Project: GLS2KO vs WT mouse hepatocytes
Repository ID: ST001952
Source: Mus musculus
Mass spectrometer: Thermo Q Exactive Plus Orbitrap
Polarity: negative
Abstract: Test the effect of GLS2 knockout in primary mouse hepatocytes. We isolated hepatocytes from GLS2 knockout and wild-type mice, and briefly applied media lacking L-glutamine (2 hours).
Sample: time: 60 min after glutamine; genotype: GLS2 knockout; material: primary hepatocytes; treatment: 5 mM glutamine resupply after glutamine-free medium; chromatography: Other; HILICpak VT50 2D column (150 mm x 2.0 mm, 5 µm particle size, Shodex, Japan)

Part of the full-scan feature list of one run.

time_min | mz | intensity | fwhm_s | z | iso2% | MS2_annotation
0.06 | 75.0087 | 4.0e6 | 77 | - | - |
0.06 | 380.7145 | 2.4e6 | 82 | - | - |
0.06 | 174.0772 | 1.4e6 | 93 | - | - | C7H12NO4-
0.06 | 103.0401 | 5.3e5 | 96 | - | - | C4H7O3-
0.59 | 127.0510 | 4.8e5 | 8 | - | - |
0.60 | 327.9068 | 6.9e5 | 80 | - | - |
0.81 | 126.7586 | 4.8e5 | 3 | - | - |
0.81 | 127.0510 | 4.6e5 | 7 | - | - |
0.90 | 126.7587 | 5.0e5 | 4 | - | - |
1.26 | 127.0511 | 4.3e5 | 14 | - | - |
1.33 | 270.8122 | 4.1e5 | 81 | - | - |
1.36 | 98.9491 | 1.2e7 | 15 | - | - |
1.36 | 100.9461 | 3.8e6 | 15 | - | - |
1.37 | 126.9050 | 1.5e8 | 13 | - | - |
1.39 | 75.0088 | 5.3e6 | 17 | - | - |
1.39 | 850.5674 | 8.2e5 | 4 | 1 | 13 |
1.39 | 69.0094 | 8.0e5 | 49 | - | - |
1.39 | 65.0145 | 4.1e5 | 17 | - | - |
1.40 | 826.5645 | 6.1e5 | 8 | 1 | 19 |
1.43 | 160.0615 | 5.2e5 | 10 | 1 | - | C6H10NO4-
1.45 | 802.5646 | 1.7e6 | 9 | 1 | 8 | C42H80NO8P [M+HCOO]-
1.52 | 380.7145 | 9.0e5 | 5 | - | - |
1.52 | 126.7586 | 5.7e5 | 8 | - | - |
1.56 | 172.0980 | 1.5e6 | 94 | 1 | - | C8H14NO3-
1.56 | 540.3304 | 6.2e5 | 4 | 1 | - |
1.56 | 182.9887 | 5.2e5 | 4 | - | - | C3HF6O2-
1.58 | 194.8925 | 4.1e5 | 4 | - | - |
1.59 | 128.9595 | 2.0e7 | 3 | 1 | 8 |
1.59 | 348.8962 | 2.7e6 | 3 | 1 | 12 |
1.59 | 280.9084 | 2.6e6 | 3 | - | - |
1.59 | 196.9470 | 2.2e6 | 3 | - | - |
1.59 | 364.8702 | 1.2e6 | 3 | - | - |
1.59 | 432.8576 | 1.0e6 | 3 | - | - |
1.59 | 500.8445 | 9.1e5 | 3 | - | - |
1.59 | 296.8825 | 6.3e5 | 3 | - | - |
1.61 | 264.9343 | 5.5e6 | 4 | 1 | 7 |
1.61 | 416.8837 | 1.5e6 | 3 | 1 | 11 |
1.61 | 484.8708 | 1.4e6 | 3 | 1 | 12 |
1.61 | 568.8333 | 5.7e5 | 3 | - | - |
1.62 | 332.9222 | 5.7e6 | 4 | 1 | 6 |
1.62 | 400.9098 | 4.6e6 | 4 | 1 | 5 |
1.62 | 468.8970 | 4.6e6 | 8 | 1 | 5 |
1.62 | 536.8837 | 3.1e6 | 9 | 1 | 4 |
1.62 | 552.8575 | 1.2e6 | 4 | 1 | 12 |
1.62 | 620.8482 | 9.3e5 | 3 | 1 | 14 |
1.62 | 688.8370 | 6.4e5 | 3 | 1 | 15 |
1.62 | 756.8259 | 5.0e5 | 3 | 1 | 9 |
1.64 | 112.9856 | 1.2e8 | 17 | 1 | 1 |
1.64 | 180.9731 | 1.4e7 | 15 | 1 | 1 |
1.64 | 604.8722 | 2.0e6 | 8 | 1 | 4 |
1.64 | 672.8607 | 1.1e6 | 10 | 1 | 5 |
1.64 | 740.8494 | 8.1e5 | 11 | 1 | 7 |
1.64 | 250.9646 | 4.3e5 | 12 | 1 | - |
1.65 | 808.8379 | 5.5e5 | 11 | 1 | - |
1.68 | 112.8632 | 5.7e5 | 3 | - | - |
1.69 | 248.9605 | 2.7e7 | 15 | 1 | - |
1.69 | 316.9482 | 2.0e7 | 11 | 1 | 2 |
1.69 | 384.9358 | 1.1e7 | 11 | 1 | 2 |
1.69 | 452.9231 | 9.1e6 | 11 | 1 | 2 |
1.69 | 520.9100 | 6.0e6 | 10 | 1 | 3 |
1.69 | 588.8985 | 3.7e6 | 10 | 1 | 3 |
1.69 | 656.8871 | 1.8e6 | 10 | 1 | 4 |
1.69 | 724.8758 | 1.2e6 | 10 | 1 | - |
1.69 | 792.8642 | 8.0e5 | 10 | 1 | - |
1.69 | 860.8533 | 4.1e5 | 10 | 1 | - |
1.73 | 113.1082 | 8.6e5 | 7 | 1 | - |
1.73 | 112.8629 | 7.9e5 | 3 | - | - |
2.05 | 380.7146 | 2.8e6 | 15 | - | - |
2.07 | 75.0087 | 7.1e5 | 6 | - | - |
2.07 | 65.0145 | 4.0e5 | 6 | - | - |
2.08 | 92.0254 | 1.8e6 | 5 | - | - |
2.08 | 98.9491 | 6.0e5 | 9 | - | - |
2.11 | 262.8798 | 5.3e5 | 13 | - | - |
2.14 | 276.7993 | 1.3e6 | 11 | - | - |
2.16 | 126.9050 | 4.3e7 | 136 | - | - |
2.16 | 194.8925 | 4.2e6 | 13 | 1 | - |
2.16 | 92.0254 | 2.3e6 | 114 | - | - | C4H2N3-
2.16 | 69.0094 | 1.0e6 | 47 | 1 | - |
2.16 | 142.9962 | 5.4e5 | 14 | 1 | - |
2.16 | 65.0145 | 5.1e5 | 47 | - | - |
2.16 | 102.9569 | 4.5e5 | 4 | - | - |
2.17 | 485.2828 | 2.4e6 | 3 | 1 | - |
2.18 | 182.9887 | 6.8e5 | 4 | - | - |
2.26 | 113.1084 | 4.0e5 | 7 | - | - |
2.33 | 98.9491 | 2.2e6 | 19 | - | - |
2.33 | 100.9461 | 6.9e5 | 19 | - | - |
2.96 | 69.0094 | 7.1e5 | 66 | - | - |
2.96 | 113.1083 | 4.1e5 | 4 | - | - |
3.43 | 327.9067 | 1.0e6 | 47 | - | - |
3.93 | 75.0087 | 1.1e6 | 114 | - | - |
4.06 | 85.0044 | 2.2e6 | 15 | - | - |
4.06 | 92.0255 | 1.8e6 | 15 | 1 | 1 |
4.06 | 75.0088 | 1.2e6 | 15 | - | - |
4.19 | 100.9461 | 5.6e5 | 40 | - | - |
4.27 | 112.9857 | 1.3e7 | 58 | - | - | C2F3O2-
4.40 | 85.0044 | 2.2e6 | 31 | - | - |
4.40 | 69.0094 | 7.7e5 | 45 | - | - |
4.44 | 129.9756 | 6.4e5 | 11 | 1 | - |
4.46 | 211.8827 | 1.3e6 | 11 | - | - |
4.46 | 327.9068 | 8.6e5 | 26 | 1 | - |
